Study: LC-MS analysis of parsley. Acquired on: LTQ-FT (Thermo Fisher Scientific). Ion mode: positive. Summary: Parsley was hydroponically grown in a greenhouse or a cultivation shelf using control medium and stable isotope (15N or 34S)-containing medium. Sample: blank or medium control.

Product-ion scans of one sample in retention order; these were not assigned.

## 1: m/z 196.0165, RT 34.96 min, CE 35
89.0043, 2%
109.9556, 3%
113.0292, 2%
137.9854, 100%
139.0213, 15%
150.9920, 3%
152.0134, 5%
152.8670, 2%
154.8279, 57%
161.1174, 3%
163.0034, 2%
164.1256, 1%
165.0799, 1%
168.1646, 2%
172.8634, 3%
175.0164, 3%
177.0343, 3%
177.9322, 5%
179.0283, 2%
184.0335, 2%

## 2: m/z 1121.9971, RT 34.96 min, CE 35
339.7224, 2%
441.9890, 1%
566.9493, 1%
642.2469, 2%
646.2953, 1%
666.2357, 1%
667.2872, 2%
675.4332, 2%
678.0821, 4%
746.3397, 5%
758.3065, 4%
766.2903, 1%
767.3472, 2%
778.1627, 9%
779.1080, 3%
790.1801, 11%
809.2600, 2%
878.2169, 34%
889.6971, 5%
890.3026, 33%
891.0940, 5%
970.0732, 3%
990.1877, 100%
991.1367, 12%

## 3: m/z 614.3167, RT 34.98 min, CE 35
198.9689, 8%
287.1345, 7%
352.1838, 28%
383.4019, 8%
417.1845, 7%
454.8489, 11%
507.9214, 9%
524.3338, 21%
532.0287, 15%
541.6973, 23%
542.4278, 13%
562.1977, 26%
563.8854, 16%
567.8472, 17%
573.9259, 12%
576.3122, 20%
582.4573, 31%
585.6547, 8%
587.4955, 4%
591.5807, 84%
595.7167, 100%
596.6743, 83%
597.8641, 9%
598.5428, 45%
600.0086, 7%
603.6628, 17%
604.5663, 11%
605.9648, 22%

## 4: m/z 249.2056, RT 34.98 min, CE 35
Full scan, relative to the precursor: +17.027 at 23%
97.0089, 1%
101.0597, 3%
115.1007, 22%
116.9024, 7%
133.0119, 4%
144.1201, 2%
161.0412, 2%
173.0669, 100%
174.9649, 9%
178.0470, 1%
193.0786, 5%
203.1343, 3%
205.0781, 3%
206.9640, 2%
208.0099, 5%
208.9854, 1%
213.0222, 1%
217.1789, 1%
221.2216, 2%
231.2822, 12%
234.1622, 1%

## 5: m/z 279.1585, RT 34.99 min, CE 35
149.0404, 21%
166.9848, 13%
201.0550, 2%
204.8770, 100%
233.0919, 1%
237.1754, 3%
238.0030, 7%
243.2370, 1%
251.9594, 2%
261.2307, 7%

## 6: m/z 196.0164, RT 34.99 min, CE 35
88.9744, 4%
94.9543, 2%
110.0900, 2%
124.0409, 1%
133.0549, 3%
134.1718, 1%
135.1585, 1%
138.0661, 100%
139.0885, 11%
150.9950, 4%
152.0213, 5%
153.0953, 3%
154.9026, 66%
163.1638, 2%
168.1680, 1%
172.9510, 1%
177.8931, 10%

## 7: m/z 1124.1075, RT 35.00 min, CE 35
442.9040, 22%
772.3732, 100%
880.2595, 42%
990.1396, 30%
991.4939, 36%
992.2815, 69%
993.8998, 51%
1088.0319, 27%

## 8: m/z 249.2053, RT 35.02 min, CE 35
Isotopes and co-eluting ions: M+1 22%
97.1052, 1%
101.0081, 6%
114.9009, 29%
116.9341, 9%
159.0354, 3%
161.1544, 1%
172.9849, 100%
174.9212, 10%
191.1381, 3%
193.0796, 8%
203.1387, 6%
205.0303, 1%
206.8828, 2%
207.9730, 3%
213.1024, 2%
221.0299, 2%
226.0081, 2%
231.0706, 12%

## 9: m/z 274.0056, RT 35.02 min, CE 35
113.9405, 7%
139.1645, 7%
140.9350, 5%
144.1683, 5%
149.1551, 26%
159.1030, 5%
160.0072, 4%
160.9266, 11%
162.9860, 26%
176.8617, 10%
203.1561, 24%
217.0641, 15%
218.0876, 10%
218.9806, 5%
228.1661, 6%
230.2739, 9%
231.1387, 12%
231.9145, 18%
233.0540, 42%
238.1854, 21%
246.2845, 12%
246.9395, 5%
249.7342, 5%
251.0793, 6%
252.2628, 19%
255.2365, 63%
256.2442, 100%
257.1122, 7%

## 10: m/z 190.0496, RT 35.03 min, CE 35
85.9616, 2%
122.1094, 1%
133.1654, 3%
148.8305, 100%
161.1769, 2%
162.1315, 4%
166.8862, 8%
172.0126, 21%
173.1829, 1%

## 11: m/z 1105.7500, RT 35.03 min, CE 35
952.6992, 15%
1051.4834, 29%
1078.6050, 91%
1079.5059, 100%
1088.7139, 92%
1098.7184, 38%

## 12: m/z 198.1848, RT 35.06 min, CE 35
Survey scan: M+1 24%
67.0585, 17%
68.9975, 51%
71.0048, 12%
71.8998, 24%
79.0065, 20%
80.9589, 49%
82.9796, 100%
86.0761, 21%
93.0088, 48%
95.0381, 50%
96.9818, 98%
100.0885, 39%
105.0540, 25%
106.0572, 16%
107.0105, 50%
109.0679, 15%
111.1014, 46%
113.9427, 39%
120.9793, 61%
123.0844, 9%
124.0169, 15%
125.1112, 19%
128.1577, 32%
135.1800, 11%
142.1009, 10%
156.0673, 16%
157.0123, 70%
180.1278, 43%
